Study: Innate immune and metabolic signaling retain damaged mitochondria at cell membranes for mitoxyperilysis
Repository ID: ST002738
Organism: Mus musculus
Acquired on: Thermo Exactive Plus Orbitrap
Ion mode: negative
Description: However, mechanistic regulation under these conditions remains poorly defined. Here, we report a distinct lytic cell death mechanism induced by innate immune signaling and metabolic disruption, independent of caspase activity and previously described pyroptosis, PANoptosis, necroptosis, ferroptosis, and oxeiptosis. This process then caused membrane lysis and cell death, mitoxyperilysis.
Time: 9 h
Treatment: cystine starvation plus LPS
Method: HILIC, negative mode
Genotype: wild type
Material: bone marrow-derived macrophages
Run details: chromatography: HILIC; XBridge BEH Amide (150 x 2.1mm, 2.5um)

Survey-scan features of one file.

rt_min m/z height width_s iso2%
14.07 140.9758 4.1e5 114 -
14.07 850.9604 1.3e5 14 -
14.07 329.4822 5.8e4 22 -
14.07 127.8733 5.7e4 19 -
14.07 694.6690 4.3e4 38 -
14.11 195.9759 2.0e5 122 -
14.11 702.8767 1.8e5 12 -
14.11 193.9788 1.7e5 81 -
14.11 837.9523 1.7e5 14 -
14.11 279.0579 7.4e4 10 -
14.11 299.1165 6.2e4 14 -
14.11 845.4620 4.5e4 14 -
14.11 783.6745 3.7e4 12 -
14.15 851.9680 5.2e5 17 -
14.15 142.9728 4.1e5 139 -
14.15 87.9724 3.9e5 60 -
14.15 838.9599 3.5e5 21 -
14.15 89.9695 2.9e5 114 -
14.15 329.1269 2.2e5 14 32
14.15 338.1273 1.3e5 12 -
14.15 154.9336 7.2e4 36 -
14.15 839.3412 5.8e4 19 -
14.15 826.4445 4.8e4 19 -
14.15 340.1241 4.7e4 10 -
14.15 836.6792 4.2e4 10 -
14.15 223.7981 4.1e4 19 -
14.15 694.0036 4.0e4 17 -
14.15 782.3428 3.9e4 17 -
14.15 357.2139 3.7e4 12 -
14.19 236.0785 3.7e5 14 -
14.19 810.9271 2.3e5 12 -
14.19 824.9426 1.2e5 12 -
14.19 197.9730 1.0e5 72 -
14.19 217.0028 6.0e4 38 -
14.19 192.0519 4.2e4 14 -
14.23 330.1666 1.0e5 10 -
14.23 91.9665 5.1e4 43 -
14.23 693.3376 4.6e4 14 -
14.27 336.1580 1.5e5 9 -
14.27 150.8607 8.5e4 24 -
14.27 178.0368 5.9e4 9 -
14.27 844.9611 5.8e4 19 -
14.27 802.6708 4.2e4 26 -
14.27 356.9816 4.1e4 14 -
14.27 332.0589 4.0e4 10 -
14.31 172.8318 6.2e5 26 -
14.31 239.0589 5.4e5 14 -
14.31 138.8601 4.6e5 76 -
14.31 176.8260 2.6e5 12 -
14.31 208.9342 2.0e5 12 -
14.31 241.0558 1.5e5 14 -
14.31 330.9552 1.3e5 14 -
14.31 125.8727 1.3e5 14 -
14.31 305.0469 1.2e5 9 -
14.31 210.9313 1.2e5 45 -
14.31 302.0655 9.7e4 17 -
14.31 312.9826 9.2e4 9 -
14.31 108.9197 8.8e4 29 -
14.31 334.9481 8.2e4 12 -
14.31 330.2032 7.2e4 9 -
14.31 162.8957 7.2e4 19 -
14.31 164.8586 6.3e4 17 -
14.31 250.9810 5.6e4 12 -
14.31 828.9429 5.3e4 9 -
14.31 498.9889 5.1e4 28 -
14.31 154.9340 5.0e4 38 -
14.31 328.4840 4.8e4 33 -
14.31 160.8697 4.6e4 42 -
14.35 148.8638 9.1e5 40 -
14.35 265.1319 5.4e5 9 -
14.35 127.8733 3.0e5 14 -
14.35 267.1289 1.6e5 9 -
14.35 332.9520 1.5e5 12 -
14.35 315.9889 1.0e5 16 -
14.39 816.9451 8.0e5 14 -
14.39 180.0526 6.3e5 14 -
14.39 147.0452 5.0e5 16 -
14.39 200.0482 4.9e5 14 -
14.39 829.9531 3.7e5 12 -
14.39 295.9371 3.3e5 14 -
14.39 169.8319 2.1e5 24 -
14.39 202.0452 1.6e5 14 -
14.39 242.0779 1.2e5 17 -
14.39 187.0379 9.9e4 21 -
14.39 123.9491 9.9e4 24 -
14.39 803.4318 9.8e4 9 -
14.39 162.8597 9.6e4 16 -
14.39 836.0135 7.4e4 26 -
14.39 162.8032 7.2e4 26 -
14.39 255.9678 6.9e4 7 -
14.39 166.9102 6.8e4 24 -
14.39 158.9162 5.7e4 26 -
14.43 803.9376 5.6e5 16 -
14.43 823.9524 2.3e5 21 -
14.43 129.8704 1.7e5 21 -
14.43 60.0166 1.2e5 17 -
14.43 186.8867 1.1e5 28 -
14.43 837.3449 1.1e5 14 -
14.43 172.8264 1.0e5 14 -
14.43 318.1127 8.3e4 14 -
